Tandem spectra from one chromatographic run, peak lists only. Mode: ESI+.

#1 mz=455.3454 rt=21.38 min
10-100%: m/z 93.0724, 95.0846, 109.1007, 133.1007, 134.1015, 135.1180, 153.1233, 173.1343, 187.1479, 267.2121, 285.2208, 303.2329, 304.2302
0-10%: m/z 107.0879

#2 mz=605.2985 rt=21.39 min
10-100%: m/z 287.2338, 301.0718, 302.0760, 305.2513
0-10%: m/z 133.1077, 159.1158, 163.1897, 245.1815, 269.2277, 285.2153, 288.2328, 303.2283, 304.2829, 605.3011

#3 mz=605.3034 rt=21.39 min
10-100%: m/z 287.2356, 301.0714, 302.0679
0-10%: m/z 133.1022, 188.0004, 251.1608, 255.2037, 269.2211, 288.2303, 301.2225, 303.2236, 305.2668, 361.2163, 605.3105

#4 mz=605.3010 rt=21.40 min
10-100%: m/z 287.2319, 301.0693, 302.0690
0-10%: m/z 81.0676, 133.0982, 189.1589, 269.2223, 271.2524, 286.2398, 303.2309, 305.2503, 317.2678, 588.4102, 605.3081

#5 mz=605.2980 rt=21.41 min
10-100%: m/z 287.2318, 301.0707, 302.0743
0-10%: m/z 133.0973, 145.0950, 187.1408, 197.1530, 251.1627, 289.2546, 302.2053, 305.2432, 307.2384, 319.2375, 605.2915

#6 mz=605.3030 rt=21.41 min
10-100%: m/z 287.2354, 301.0708, 302.0714
0-10%: m/z 100.0912, 133.1108, 187.1506, 229.2409, 287.3230, 288.2416, 303.0764, 303.2408, 305.2407, 529.5190, 605.2944

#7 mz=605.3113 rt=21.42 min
10-100%: m/z 287.2382, 301.0718, 302.0738
0-10%: m/z 133.1007, 185.1401, 189.1611, 205.1637, 269.2257, 273.2318, 303.2397, 305.2539, 306.2448, 507.4647, 605.3050

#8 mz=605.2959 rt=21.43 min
10-100%: m/z 287.2287, 301.0714, 302.0767
0-10%: m/z 91.0514, 133.1004, 199.1523, 203.1445, 261.9185, 269.2254, 285.2039, 288.2355, 288.2748, 305.2464, 588.4241

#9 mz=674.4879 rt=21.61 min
10-100%: m/z 301.2260, 303.2295, 304.2267, 319.2260, 320.2238, 337.2363, 338.2573
0-10%: m/z 111.0787, 133.0976, 303.3076, 335.2332, 522.3085, 639.4804, 640.4557

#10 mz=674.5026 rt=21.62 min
10-100%: m/z 303.2273, 304.2309, 319.2312, 337.2354, 338.2466
0-10%: m/z 107.0843, 133.1001, 285.2124, 320.2219, 339.2368, 621.4434, 637.7688, 639.4649, 640.4619

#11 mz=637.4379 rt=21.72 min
10-100%: m/z 133.1027, 201.1629, 273.2551, 301.2145, 302.2155, 303.2287, 304.2378, 319.2270
0-10%: m/z 147.1374, 195.1384, 289.2171, 317.2058, 320.2457, 337.2321

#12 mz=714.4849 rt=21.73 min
10-100%: m/z 271.2083, 272.2048, 301.2146, 303.2337, 304.2336, 304.2841, 317.2091, 318.2122, 319.2363
0-10%: m/z 133.0953, 145.0954, 299.1981, 302.2174, 621.4529

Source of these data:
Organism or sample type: Eremophila simulans
Instrument: micrOTOF-Q II
Preparation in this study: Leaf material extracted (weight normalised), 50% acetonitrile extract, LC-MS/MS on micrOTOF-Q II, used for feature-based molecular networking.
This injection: material: leaf extract; phylogenetic clade: h12; setting: eremean
Study: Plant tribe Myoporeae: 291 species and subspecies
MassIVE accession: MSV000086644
